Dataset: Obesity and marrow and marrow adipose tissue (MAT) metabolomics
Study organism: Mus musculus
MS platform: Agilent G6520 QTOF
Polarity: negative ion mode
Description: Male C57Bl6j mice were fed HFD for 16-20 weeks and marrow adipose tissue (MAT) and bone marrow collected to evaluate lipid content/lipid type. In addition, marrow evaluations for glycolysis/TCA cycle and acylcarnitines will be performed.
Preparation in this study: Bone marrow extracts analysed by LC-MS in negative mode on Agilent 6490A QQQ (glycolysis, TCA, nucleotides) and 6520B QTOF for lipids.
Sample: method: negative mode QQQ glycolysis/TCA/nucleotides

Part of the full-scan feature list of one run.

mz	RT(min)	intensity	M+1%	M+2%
198.957	13.19	1.1e3	-	-
505.280	13.19	1.1e3	-	-
528.289	13.19	7.6e2	-	-
431.181	13.20	1.2e3	-	-
445.229	13.20	9.9e2	-	-
263.057	13.20	7.6e2	-	-
440.877	13.20	7.6e2	-	-
331.104	13.22	1.6e3	-	-
195.034	13.22	1.2e3	-	-
545.297	13.22	9.4e2	-	-
230.990	13.22	8.8e2	-	-
330.977	13.24	9.4e2	-	-
499.273	13.24	8.2e2	-	-
326.028	13.27	1.5e3	-	-
253.021	13.27	1.2e3	-	-
132.870	13.27	1.1e3	-	-
505.276	13.27	9.1e2	44	-
235.922	13.29	8.5e2	-	-
419.213	13.30	8.7e2	-	-
289.095	13.30	7.9e2	-	-
270.908	13.32	1.3e3	-	-
360.144	13.32	9.9e2	-	-
335.907	13.32	9.6e2	-	-
263.062	13.34	1.0e3	-	-
330.981	13.34	9.2e2	-	-
543.288	13.35	8.5e2	-	-
446.239	13.37	1.2e3	-	-
662.109	13.37	1.1e3	-	-
431.181	13.37	1.0e3	-	-
514.288	13.37	8.7e2	-	-
505.283	13.38	9.5e2	-	-
635.365	13.40	1.1e3	-	-
504.286	13.40	1.0e3	-	-
586.350	13.40	7.7e2	-	-
473.268	13.42	1.0e3	-	-
471.263	13.42	9.3e2	-	-
330.925	13.43	1.6e3	-	-
391.126	13.43	7.4e2	-	-
389.128	13.45	1.5e3	-	-
491.269	13.45	7.5e2	-	-
504.294	13.47	9.3e2	-	-
293.896	13.47	8.5e2	-	-
288.071	13.48	1.5e3	-	-
343.110	13.48	8.4e2	-	-
517.275	13.50	1.5e3	-	-
460.245	13.50	9.6e2	-	-
297.826	13.50	9.5e2	-	-
514.283	13.50	7.7e2	-	-
528.289	13.52	8.4e2	-	-
637.351	13.52	8.2e2	-	-
374.146	13.52	7.8e2	-	-
661.382	13.53	9.6e2	-	-
505.277	13.55	1.1e3	-	-
471.258	13.55	9.2e2	-	-
755.382	13.55	8.0e2	-	-
276.936	13.55	7.4e2	-	-
531.294	13.57	1.3e3	-	-
346.099	13.57	1.1e3	-	-
297.828	13.57	9.2e2	-	-
289.100	13.57	8.8e2	-	-
545.287	13.57	8.5e2	-	-
291.100	13.57	7.9e2	-	-
475.281	13.57	7.5e2	-	-
490.278	13.60	9.7e2	-	-
500.263	13.60	8.0e2	-	-
519.277	13.60	7.7e2	-	-
208.072	13.60	7.4e2	-	-
518.284	13.60	7.4e2	-	-
358.163	13.62	8.3e2	-	-
417.182	13.62	7.7e2	-	-
293.894	13.63	1.0e3	-	-
155.949	13.63	8.1e2	-	-
516.279	13.65	9.7e2	-	-
729.360	13.65	9.0e2	34	34
326.024	13.67	1.4e3	-	-
418.234	13.67	8.0e2	-	-
328.025	13.68	7.9e2	-	-
502.261	13.70	1.6e3	-	-
235.924	13.72	1.4e3	-	-
297.825	13.72	9.1e2	-	-
491.274	13.72	7.8e2	-	-
284.271	13.73	1.4e3	-	-
637.353	13.73	8.2e2	-	-
290.069	13.73	7.5e2	-	-
446.241	13.75	1.1e3	-	-
500.263	13.75	8.2e2	-	-
485.273	13.75	8.2e2	-	-
471.264	13.78	9.5e2	-	-
259.925	13.78	8.7e2	-	-
209.067	13.78	7.4e2	-	-
434.299	13.78	7.4e2	-	-
257.930	13.80	1.3e3	-	-
119.020	13.80	1.2e3	-	-
337.903	13.80	1.1e3	-	-
250.045	13.80	1.0e3	-	-
516.288	13.82	9.7e2	-	-
727.365	13.83	1.1e3	-	-
458.226	13.83	1.0e3	-	-
380.980	13.83	9.3e2	-	-
195.037	13.85	1.1e3	-	-
